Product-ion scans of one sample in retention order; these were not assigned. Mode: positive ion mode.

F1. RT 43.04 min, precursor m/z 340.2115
227.1830,100;
56.9421,100;
210.1160,87;
100.0980,80;
213.1801,80;
110.9591,54;
249.1290,47;
97.1310,43;
182.1871,42;
267.0640,40;
277.1581,39;
149.0340,38;
276.7570,33;
220.9440,31;
58.9720,30;
165.0211,30;
88.0881,29;
102.1170,29;
123.0790,28;
284.2241,26;
110.1130,25;
283.2120,24

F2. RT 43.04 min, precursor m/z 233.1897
56.9840,100;
121.0360,53;
95.0730,47;
176.9590,43;
163.0420,40;
173.0800,39;
107.0840,37;
135.0670,36;
59.0051,34;
69.0410,34;
187.1411,32;
178.0590,31;
205.0591,30;
105.0860,30;
93.0420,30;
149.0870,29;
119.1500,29;
108.9810,26;
159.0701,25;
175.0430,20;
215.1780,19;
145.0650,19

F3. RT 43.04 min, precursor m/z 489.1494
105.0111,100;
411.0380,92;
418.8911,83;
123.0370,79;
118.9800,34;
74.0400,34;
91.0030,27;
471.0770,27;
149.0981,21;
401.0150,21;
377.0930,21;
444.2040,20;
433.2161,17;
135.0590,16;
404.6960,14;
377.4430,14;
375.7840,13;
405.1580,12;
471.4931,12;
96.8611,11;
80.8961,11;
174.8630,10

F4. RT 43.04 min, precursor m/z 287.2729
98.9721,100;
111.1001,99;
69.0380,91;
95.0990,72;
175.1371,68;
56.9520,55;
147.0580,48;
109.0630,47;
123.1460,45;
135.0080,45;
121.0970,41;
107.1461,38;
105.0220,34;
149.1040,33;
269.0710,33;
119.0940,33;
54.9440,32;
203.1830,30;
133.1140,30;
82.9840,29;
97.0640,29;
71.0981,23

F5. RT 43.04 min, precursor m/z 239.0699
221.1200,100;
91.0441,71;
104.9230,41;
57.0340,37;
72.9231,36;
89.0311,28;
95.0260,27;
163.0400,22;
109.1100,22;
123.0500,21;
133.1250,21;
81.0910,20;
70.9700,19;
137.0460,16;
69.0120,15;
211.1811,15;
96.9920,13;
165.1090,12;
58.9320,12;
121.0920,12;
83.0370,11;
111.0811,11

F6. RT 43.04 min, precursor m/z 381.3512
95.0711,100;
80.9000,93;
68.9650,92;
97.1201,71;
109.0640,67;
56.9470,58;
67.0340,55;
121.0480,51;
123.0981,46;
54.9851,45;
353.7780,39;
111.1480,39;
135.0181,33;
85.1020,32;
107.1201,29;
149.0271,27;
71.0530,26;
264.9960,21;
125.1680,21;
212.9721,20;
137.0990,20;
163.0721,20

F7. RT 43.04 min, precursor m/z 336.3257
80.9930,100;
83.0671,97;
319.2590,85;
56.9780,72;
109.0741,71;
89.0810,62;
294.1220,48;
68.9500,47;
111.0770,46;
94.9380,44;
96.9720,43;
114.0620,40;
60.0690,39;
70.9330,38;
67.0380,37;
161.1580,36;
137.1601,35;
245.1411,35;
255.2121,31;
191.1391,30;
301.2010,29;
57.9160,28

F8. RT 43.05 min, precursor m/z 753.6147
184.0910,100;
185.1000,24;
186.0160,13;
570.6970,9;
86.0471,3;
124.9741,2;
466.9221,1

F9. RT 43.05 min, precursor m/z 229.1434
100.0861,100;
69.0220,20;
114.0991,10;
54.9620,9;
115.0250,8;
88.0581,7;
95.1301,6;
56.9370,5;
108.0141,5;
150.9990,4;
159.1380,4;
83.0360,4;
97.0630,4;
105.0510,4;
67.0160,4;
142.0450,3;
109.0911,3;
100.9230,3;
72.9911,3;
146.9750,3;
81.0441,3;
145.1570,3

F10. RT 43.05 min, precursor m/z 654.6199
369.3990,100;
555.0160,56;
512.9901,22;
470.8961,21;
581.1100,16;
527.9061,13;
161.0780,11;
586.9470,9;
135.0190,8;
95.0520,7;
387.1320,7;
257.1370,7;
147.0351,6;
381.3320,6;
386.6750,6;
468.9431,6;
402.6931,6;
581.5460,5;
123.1200,5;
109.1160,5;
165.0100,5;
442.7180,5

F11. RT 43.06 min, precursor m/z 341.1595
99.0530,100;
91.0630,93;
73.0110,79;
324.9410,36;
57.0541,18;
71.0011,12;
81.0930,12;
83.0211,8;
95.0560,7;
84.9990,5;
299.0101,5;
161.1410,4;
225.2461,4;
69.0180,4;
123.1230,4;
89.0531,3;
173.0170,3;
269.3180,3;
152.8880,3;
127.0590,2;
250.1721,2;
229.1540,2

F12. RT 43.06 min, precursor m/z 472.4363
102.0940,100;
231.0781,77;
356.8500,65;
74.1090,51;
371.7380,48;
71.0241,41;
431.2100,39;
402.3660,36;
391.2780,35;
213.1080,29;
412.1390,29;
88.0100,27;
373.7601,26;
133.1341,26;
446.4940,25;
357.9180,21;
367.7200,20;
360.9860,20;
149.0161,19;
440.2180,18;
439.6620,18;
357.2940,18

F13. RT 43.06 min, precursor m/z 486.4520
59.9810,100;
359.0491,17;
374.8270,16;
425.3900,8;
402.9030,7;
386.6851,7;
202.1131,7;
132.0020,5;
468.3941,5;
111.0780,4;
358.2300,4;
379.1691,4;
134.9650,4;
252.1901,4;
356.9181,4;
187.1220,4;
415.4670,3;
466.1010,3;
385.7390,3;
227.0710,3;
93.0980,3;
56.9541,3

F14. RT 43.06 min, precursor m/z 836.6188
184.0271,100;
564.4771,46;
654.6780,20;
538.4840,20;
778.5751,15;
563.4510,13;
578.5550,13;
552.5521,11;
577.5260,9;
185.0971,9;
566.5171,9;
551.4460,7;
537.4470,6;
550.4500,6;
566.8531,6;
549.5240,6;
565.6310,5;
80.9191,5;
524.5060,5;
563.8361,5;
95.1080,5;
109.1260,4

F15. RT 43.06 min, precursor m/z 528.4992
184.0410,100;
104.1090,75;
102.1171,37;
511.4620,14;
103.1100,10;
86.1210,8;
85.0591,3;
511.1300,2;
284.3020,2;
346.3590,2;
133.1591,2;
428.7220,2;
493.5830,2;
367.2800,1;
80.8881,1;
452.2760,1;
411.1400,1;
185.0351,1;
406.1460,1;
485.2241,1;
123.0421,1;
400.2070,1

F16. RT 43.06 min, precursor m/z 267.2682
57.0160,100;
97.0620,24;
95.0670,23;
148.9140,22;
99.0600,20;
123.1141,19;
81.0710,17;
225.1220,17;
151.1630,16;
69.0130,15;
169.0190,15;
165.0511,15;
147.0490,15;
119.0930,14;
249.0820,14;
101.0710,13;
137.1310,13;
83.0000,12;
121.1151,11;
71.0750,11;
105.0750,10;
107.1010,10

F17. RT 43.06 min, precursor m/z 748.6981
184.0000,100;
100.0471,71;
74.0460,20;
624.6860,19;
385.2950,11;
184.9841,9;
147.0950,9;
109.1060,8;
689.1310,7;
158.8251,6;
356.8851,6;
525.3130,6;
516.8850,5;
317.0960,5;
509.4141,5;
131.0311,5;
629.0570,4;
412.2411,4;
85.0700,4;
132.9670,4;
625.9471,3;
582.7220,3

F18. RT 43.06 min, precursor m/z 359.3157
99.0130,100;
100.0870,34;
270.1241,14;
95.0901,8;
97.0620,7;
341.2480,7;
81.1100,7;
177.0451,5;
85.0371,5;
71.0890,5;
226.2240,5;
56.9670,5;
72.9740,4;
121.1140,4;
109.1260,3;
123.1201,3;
269.2721,3;
111.1470,3;
143.1401,3;
159.0851,3;
299.3291,3;
171.1700,2

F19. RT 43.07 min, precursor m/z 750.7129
102.1180,100;
88.0590,18;
85.0300,13;
626.5320,11;
387.3061,5;
390.3841,4;
361.0880,3;
146.9720,3;
365.1360,3;
607.4661,3;
364.3791,2;
95.1000,2;
663.4921,2;
184.0640,2;
179.0780,2;
420.3070,2;
439.2990,2;
161.0910,2;
71.0401,2;
633.0400,2;
626.8880,1;
185.1080,1

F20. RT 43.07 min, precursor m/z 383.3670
326.9920,100;
355.7010,95;
95.0130,38;
196.9640,34;
356.1650,25;
56.9620,24;
109.0830,20;
71.0541,18;
81.0100,17;
147.1640,16;
97.0920,14;
213.1030,13;
161.1460,12;
137.1450,11;
175.0681,11;
85.1190,10;
83.0220,9;
123.1121,9;
149.1461,9;
66.9680,9;
135.1100,9;
113.0140,9

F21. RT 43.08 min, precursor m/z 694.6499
552.9460,100;
510.9211,59;
525.9450,52;
468.9170,42;
384.7790,33;
585.1210,25;
426.9380,20;
483.7780,16;
400.8170,14;
441.6920,14;
399.9300,11;
356.8850,9;
440.7040,9;
524.9811,9;
558.0500,8;
442.8470,8;
484.2200,7;
442.0280,6;
370.4430,6;
551.6631,6;
398.8520,6;
634.8020,6

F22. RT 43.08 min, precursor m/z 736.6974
88.0820,100;
184.1060,72;
658.8890,54;
736.7020,30;
619.9370,28;
607.4670,27;
551.3051,25;
74.0610,20;
356.7920,18;
439.0860,16;
426.9550,16;
184.8720,15;
468.8140,14;
514.7720,13;
510.8140,12;
384.7590,11;
537.8831,11;
526.0110,10;
626.0560,10;
386.7480,9;
552.8121,9;
368.4411,9

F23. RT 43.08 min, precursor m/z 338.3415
56.9871,100;
100.0650,73;
210.1660,62;
249.1850,45;
165.1420,41;
227.0420,40;
83.1081,37;
182.0801,35;
71.0020,34;
283.2300,33;
326.2370,32;
95.0300,30;
209.2321,29;
213.0650,28;
193.0430,28;
267.2610,28;
111.1220,27;
221.2730,27;
54.9450,25;
68.9320,21;
146.9911,21;
305.2890,21

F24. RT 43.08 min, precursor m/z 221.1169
73.0730,100;
91.0611,90;
92.0430,50;
166.0150,16;
180.0540,12;
162.0720,12;
96.0381,9;
95.1001,9;
56.9570,9;
203.9570,7;
88.0721,6;
134.0091,6;
138.1090,5;
164.9541,5;
87.0790,5;
152.0220,4;
208.0540,4;
74.9950,4;
105.9580,3;
149.9621,3;
146.8590,3;
124.0170,3

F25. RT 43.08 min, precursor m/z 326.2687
241.9621,100;
59.0090,45;
88.0690,37;
56.9900,32;
71.0940,17;
89.0761,16;
183.0710,16;
85.0670,15;
121.0900,15;
284.2180,14;
165.1820,10;
95.0061,8;
309.1040,8;
253.1041,7;
266.1281,6;
307.8810,6;
291.0640,6;
138.9650,6;
61.9260,5;
44.9460,5;
218.8781,4;
169.1421,4

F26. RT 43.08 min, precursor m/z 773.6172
184.1550,100;
125.0950,10;
185.0421,10;
382.9400,8;
239.1410,8;
509.2060,7;
540.9440,6;
466.9331,5;
512.8030,5;
576.8350,5;
222.1441,5;
649.4481,5;
713.9820,5;
225.0430,5;
603.9710,4;
589.8220,4;
424.6610,4;
149.1021,3;
439.6880,3;
398.9380,3;
508.6860,3;
370.0940,3

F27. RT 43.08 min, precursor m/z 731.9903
184.0680,100;
468.6570,41;
426.7420,40;
384.6671,34;
514.7810,34;
578.9980,34;
510.9520,33;
616.8110,32;
481.9040,30;
548.1191,26;
523.9351,25;
551.0300,23;
507.8900,22;
102.0980,21;
423.8111,20;
511.7341,19;
441.7391,17;
424.2370,17;
540.6950,17;
542.6630,17;
455.6970,16;
584.8181,16

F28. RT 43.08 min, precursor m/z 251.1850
58.9520,100;
235.1560,79;
56.9870,57;
234.1730,52;
196.1300,50;
150.0900,42;
101.0210,38;
224.1380,31;
59.9801,29;
153.0421,24;
206.1290,22;
85.1100,22;
136.0071,21;
135.0680,19;
192.0340,18;
152.1491,18;
120.0831,15;
149.0730,14;
121.1461,13;
96.0131,13;
164.0610,13;
99.0270,12

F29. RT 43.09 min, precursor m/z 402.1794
99.0191,100;
225.0051,79;
225.9930,79;
296.0380,70;
239.9820,46;
222.1280,40;
221.1110,36;
239.0220,35;
171.0960,32;
100.0890,32;
300.0630,25;
148.9961,24;
295.1211,19;
313.9630,15;
128.9581,14;
73.0531,14;
167.0160,11;
150.0701,11;
91.0401,10;
185.0330,10;
314.2840,10;
298.9160,9

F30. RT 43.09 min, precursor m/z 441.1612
99.0321,100;
352.0991,33;
370.7880,25;
159.0421,15;
381.2981,11;
265.1451,10;
356.8940,9;
398.7141,8;
111.0190,7;
202.8871,6;
97.0850,5;
199.0400,5;
153.1061,5;
135.0571,5;
217.0350,5;
109.0811,4;
315.1341,4;
95.0810,4;
341.2910,4;
71.0450,4;
136.9850,4;
56.9300,4

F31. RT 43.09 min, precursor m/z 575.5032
95.0581,100;
81.0460,75;
66.9990,58;
123.0720,53;
109.0660,52;
83.0971,48;
71.0540,46;
97.0800,39;
85.1051,33;
68.9821,28;
135.1060,28;
121.0970,27;
239.2431,25;
137.1020,20;
263.2590,18;
151.0901,18;
79.0240,18;
111.1011,18;
313.2631,17;
175.0630,15;
149.1530,14;
107.0191,13

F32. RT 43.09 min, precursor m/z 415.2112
119.0741,100;
120.1090,55;
345.8610,10;
73.9960,9;
129.0081,8;
346.2710,7;
91.1180,6;
147.1310,6;
135.0100,5;
85.0080,5;
71.0360,5;
88.0210,5;
102.1131,4;
344.8771,4;
151.0350,3;
111.0460,3;
201.9140,3;
72.9020,3;
398.3161,2;
148.9901,2;
57.0170,2;
132.9620,2

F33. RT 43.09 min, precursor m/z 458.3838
127.0281,100;
181.0581,60;
308.2640,58;
203.0310,43;
109.0670,32;
199.2001,30;
185.1300,26;
88.0920,22;
102.0991,16;
152.9150,15;
71.0681,12;
357.0750,11;
402.0260,11;
89.1130,9;
163.0460,9;
139.1851,8;
223.2791,8;
209.0381,8;
315.1820,8;
56.9110,7;
113.0890,7;
207.1291,7

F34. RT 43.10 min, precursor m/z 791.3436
183.9760,100;
315.3030,89;
314.3481,55;
775.3801,24;
315.8210,6;
521.4530,5;
493.5910,4;
774.4620,4;
733.5200,4;
124.9881,3;
651.4700,3;
622.7740,3;
495.8620,3;
71.0170,3;
470.7131,3;
104.0400,3;
117.9120,3;
143.1200,2;
182.1850,2;
596.0740,2;
354.8040,2;
495.5420,2

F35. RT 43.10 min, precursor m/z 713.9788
508.9710,100;
466.8500,86;
481.8360,61;
382.9181,57;
424.8530,57;
604.0540,50;
576.9431,44;
354.8410,41;
512.7371,37;
439.7880,27;
467.4071,20;
672.1381,19;
540.6951,17;
590.1770,17;
519.8721,13;
540.9950,13;
563.0240,13;
513.9041,12;
396.7171,12;
413.8970,12;
370.7670,12;
440.1450,10

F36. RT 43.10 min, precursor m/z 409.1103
229.0260,100;
271.0660,83;
82.9700,16;
391.1590,16;
123.1521,15;
356.9751,15;
100.9440,14;
349.0960,14;
81.0320,13;
97.1191,12;
354.7630,12;
353.2691,11;
71.0280,10;
235.1890,10;
109.0190,9;
345.3520,9;
352.6750,9;
95.0250,8;
364.6970,8;
370.4590,8;
137.0740,8;
234.1631,7

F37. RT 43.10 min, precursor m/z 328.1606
239.1021,100;
221.0051,77;
225.0850,35;
98.9351,16;
72.9260,10;
310.2541,7;
154.0620,6;
226.9160,6;
230.0781,5;
95.0641,5;
91.0230,5;
229.1831,4;
71.0061,4;
234.1810,4;
268.1301,4;
199.1381,4;
67.0240,3;
84.9890,3;
88.8850,3;
243.7721,3;
83.0240,3;
88.0510,3

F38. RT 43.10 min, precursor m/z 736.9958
658.0290,100;
509.8970,65;
467.7870,50;
512.7170,46;
184.1360,35;
618.9720,35;
356.0661,28;
593.9480,24;
524.9680,23;
551.9130,23;
510.8270,21;
468.8231,20;
471.1330,20;
717.6541,18;
682.2731,18;
615.7311,17;
556.8940,17;
553.1301,17;
536.7971,17;
509.1431,16;
384.7020,16;
583.8510,15

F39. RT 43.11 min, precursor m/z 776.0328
510.9271,100;
542.8400,66;
578.9791,61;
468.9290,57;
715.9640,56;
384.7510,51;
606.0421,49;
426.7900,47;
514.8691,46;
483.8410,28;
315.3150,27;
552.9750,26;
441.7951,25;
592.0610,23;
564.9070,21;
316.2930,21;
400.7400,19;
399.6790,16;
526.9921,15;
541.9720,14;
425.8030,14;
442.7640,14

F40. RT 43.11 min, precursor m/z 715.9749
468.8930,100;
384.7910,94;
426.8630,90;
510.9640,89;
578.9011,69;
542.8530,46;
514.9670,46;
483.7501,42;
441.8000,36;
399.7440,34;
605.8290,30;
564.8980,28;
357.0820,25;
715.9850,21;
398.8920,20;
606.1970,20;
564.0300,20;
591.8871,18;
514.5780,15;
401.0840,14;
550.0450,13;
383.8930,12

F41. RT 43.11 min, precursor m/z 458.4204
127.1711,100;
308.3050,55;
203.1051,41;
181.1031,32;
199.0970,29;
406.0381,17;
153.0321,11;
315.1290,10;
70.9740,10;
440.1711,9;
139.0901,9;
88.0630,9;
184.9301,7;
83.0770,7;
358.9740,6;
94.8800,6;
183.1050,6;
251.1081,5;
402.2951,5;
228.9440,5;
357.6740,5;
358.0970,5

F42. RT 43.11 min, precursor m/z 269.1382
99.0970,100;
56.9701,74;
54.9090,56;
100.0910,55;
158.1041,50;
70.9770,32;
228.0770,25;
195.9671,25;
69.0260,21;
168.1620,18;
253.0401,17;
123.0680,15;
85.0690,13;
214.2491,12;
200.1550,12;
153.8980,11;
86.0260,9;
72.0320,9;
58.9810,9;
95.0710,8;
69.9301,8;
58.0010,8

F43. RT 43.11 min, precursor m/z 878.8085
579.5770,100;
578.6071,88;
184.1140,72;
605.5370,57;
604.5590,42;
577.2800,10;
593.6220,10;
97.0390,10;
83.0400,9;
577.5900,9;
603.5771,9;
81.0140,8;
73.9941,7;
311.1700,7;
135.1521,7;
266.3040,7;
86.0070,6;
124.9020,6;
607.5051,6;
339.3931,6;
121.1280,6;
597.4460,6

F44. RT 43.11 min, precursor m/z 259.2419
147.0240,100;
122.9870,77;
175.1270,64;
119.0421,62;
95.1201,54;
133.0260,45;
129.0240,42;
105.0841,40;
216.9321,39;
161.1180,38;
56.9491,35;
111.1080,30;
241.1990,30;
203.2020,28;
99.0200,27;
163.1121,27;
189.1130,26;
82.9650,26;
68.9551,26;
121.0141,24;
54.9430,23;
80.9601,23

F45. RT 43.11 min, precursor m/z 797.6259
184.0110,100;
524.4631,21;
185.0290,11;
523.5150,10;
552.5770,9;
551.5500,6;
510.5410,3;
86.0590,3;
125.0580,2;
738.2790,2;
71.0351,2;
284.3050,2;
210.8341,2;
523.9630,2;
656.6890,2;
538.7230,2;
538.2320,1;
459.1701,1;
311.2410,1;
358.0121,1;
84.9900,1;
164.8610,1

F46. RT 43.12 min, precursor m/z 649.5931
361.3630,100;
80.9970,53;
507.8371,44;
549.8930,36;
95.0510,31;
465.7810,27;
264.2961,27;
97.0320,26;
613.6420,26;
373.2771,21;
109.1301,20;
472.0831,19;
271.0731,18;
337.2801,17;
262.2030,17;
381.8280,17;
396.6570,16;
498.1580,16;
568.3670,16;
463.4571,16;
277.0520,16;
145.1660,15

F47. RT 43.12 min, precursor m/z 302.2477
99.0100,100;
213.1250,13;
102.1190,12;
141.0500,10;
109.0910,9;
57.0080,7;
163.1390,7;
69.0160,6;
123.0350,6;
80.9701,6;
93.0790,5;
106.9970,5;
202.2090,4;
121.0670,4;
144.9680,3;
267.2050,3;
100.9840,3;
136.9721,3;
83.0390,3;
85.0420,3;
143.1851,3;
193.0320,2

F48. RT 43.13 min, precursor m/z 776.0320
718.0860,100;
512.8890,96;
470.7981,94;
580.7770,80;
516.8411,59;
594.0500,37;
608.0160,35;
386.7520,35;
358.7630,35;
544.7930,35;
545.1021,34;
543.7490,34;
428.9460,30;
485.9040,30;
566.2361,27;
511.9581,25;
528.8350,22;
427.8281,22;
566.9550,22;
593.6880,22;
539.6161,20;
383.8560,19

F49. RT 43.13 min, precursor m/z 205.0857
177.9901,100;
149.9940,96;
188.0700,54;
160.0550,39;
122.1550,35;
145.9850,34;
164.1790,31;
115.0300,28;
42.9300,27;
88.0091,26;
132.9181,25;
164.9171,25;
121.0950,23;
124.0770,23;
132.1211,22;
107.0031,18;
119.0740,17;
190.9561,17;
148.9571,17;
135.9500,16;
56.9940,15;
135.0531,14

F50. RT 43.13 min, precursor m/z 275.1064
104.9790,100;
197.0681,39;
257.2271,29;
123.1210,26;
95.0590,23;
57.0110,21;
109.0960,19;
149.0320,18;
135.1300,15;
106.8911,12;
165.1450,12;
83.0100,11;
163.1560,10;
80.9980,10;
217.2140,9;
201.1031,9;
173.0581,9;
70.9840,8;
175.0751,8;
97.0981,7;
121.1190,7;
229.0380,7

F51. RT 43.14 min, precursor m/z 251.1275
58.9501,100;
149.0220,26;
98.9641,22;
56.9300,14;
95.0280,12;
233.1581,10;
119.9820,9;
135.1100,5;
209.1021,4;
81.0300,4;
174.9730,4;
117.1040,4;
123.0171,3;
104.9880,3;
191.2380,3;
177.1030,3;
163.0100,3;
205.0210,3;
119.1100,3;
153.0211,3;
120.9751,3;
111.0950,3

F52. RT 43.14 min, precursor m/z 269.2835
99.1001,100;
56.9611,14;
269.2810,11;
69.0840,6;
83.1090,6;
81.0970,6;
71.0291,5;
123.0501,4;
97.1111,4;
85.0720,4;
121.0920,3;
125.1411,3;
250.9690,3;
185.2191,3;
135.0781,2;
111.0601,2;
195.1890,2;
149.1170,2;
163.1361,2;
241.0630,2;
208.9430,2;
142.1150,2

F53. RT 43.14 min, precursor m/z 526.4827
102.0061,100;
400.7570,97;
476.2080,87;
375.6810,81;
89.0151,63;
133.0340,50;
325.8321,47;
123.0740,43;
372.9041,41;
202.0331,38;
284.7810,33;
184.1671,30;
491.3911,25;
185.2040,23;
104.0691,23;
83.0610,22;
327.0670,21;
229.1030,20;
508.3420,20;
476.6931,17;
227.0761,16;
426.1400,16

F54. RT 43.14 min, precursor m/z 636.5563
470.8080,100;
512.8730,100;
400.9100,99;
339.1610,97;
428.7650,96;
601.5300,95;
400.4650,93;
498.9490,86;
337.3680,84;
442.7600,78;
484.8791,65;
454.6570,58;
538.8830,53;
620.9210,47;
386.7061,45;
554.7711,42;
413.0360,42;
356.8941,40;
469.7971,35;
184.1650,35;
384.7140,34;
499.7860,30

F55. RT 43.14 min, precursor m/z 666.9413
369.3720,100;
161.0961,11;
147.0810,10;
243.2470,7;
135.1210,7;
175.1210,5;
95.0790,4;
109.1140,4;
149.1100,4;
368.9510,4;
189.1960,4;
257.2250,4;
203.1780,3;
259.1940,3;
233.2160,3;
215.1490,3;
287.3191,3;
247.1940,3;
81.0690,3;
229.2330,3;
121.0871,2;
97.0711,2

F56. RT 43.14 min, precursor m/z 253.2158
98.9970,100;
197.1360,88;
57.0351,85;
141.0590,70;
179.0701,48;
95.1321,48;
109.0210,36;
68.9970,33;
83.0530,30;
123.0780,26;
81.0210,25;
211.0730,25;
225.1350,25;
121.0710,24;
85.0500,23;
207.0790,22;
229.0510,21;
119.1240,19;
168.9680,19;
151.0361,18;
193.0181,17;
97.0620,17

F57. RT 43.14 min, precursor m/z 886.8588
264.1771,100;
262.2320,77;
612.6870,23;
586.6210,22;
601.5440,20;
587.4800,18;
589.4920,15;
95.0990,15;
565.7550,11;
868.6761,11;
108.9771,10;
107.0850,10;
81.0830,8;
615.5001,7;
247.0841,7;
521.6381,7;
776.9730,7;
392.3011,7;
590.4950,6;
146.9870,6;
614.6820,6;
566.9930,6

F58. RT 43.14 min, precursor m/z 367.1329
101.0240,100;
198.0810,64;
197.0660,55;
58.9680,15;
353.7430,9;
87.1180,9;
333.3931,8;
350.0830,8;
57.0290,8;
101.9961,7;
354.0490,6;
112.0710,5;
253.1131,5;
202.0311,5;
326.1750,5;
308.2290,5;
176.1351,5;
116.0750,5;
323.1780,4;
209.9560,4;
351.1281,4;
350.4151,4

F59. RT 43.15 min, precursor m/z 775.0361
315.3380,100;
314.3070,48;
509.8990,21;
467.7680,15;
714.9930,14;
513.7941,12;
425.9221,12;
577.9620,11;
605.1040,9;
541.8190,8;
184.0130,7;
383.6631,7;
551.9641,4;
221.0820,3;
525.0811,3;
482.9731,3;
440.7450,3;
526.0430,3;
466.8350,3;
563.7061,3;
479.0530,3;
483.7391,3

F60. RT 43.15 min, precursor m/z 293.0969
123.0760,100;
100.9970,81;
148.9720,20;
197.1340,17;
237.0241,12;
95.0490,11;
70.9990,10;
209.1270,9;
57.0091,8;
58.9890,8;
191.0460,7;
137.1671,7;
204.9420,7;
81.1021,6;
139.1090,6;
109.0360,6;
84.9781,6;
187.1780,6;
135.0081,6;
83.0940,5;
233.1540,5;
251.1360,5

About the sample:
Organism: Homo sapiens
MS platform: Orbitrap Eclipse
Preparation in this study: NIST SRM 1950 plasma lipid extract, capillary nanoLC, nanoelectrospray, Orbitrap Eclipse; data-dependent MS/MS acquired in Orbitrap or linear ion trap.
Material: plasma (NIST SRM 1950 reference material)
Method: MS/MS in quadrupole linear ion trap
Title: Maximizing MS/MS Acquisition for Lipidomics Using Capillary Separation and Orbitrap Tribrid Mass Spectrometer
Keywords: lipidomics, nanoLC, tribrid instrument
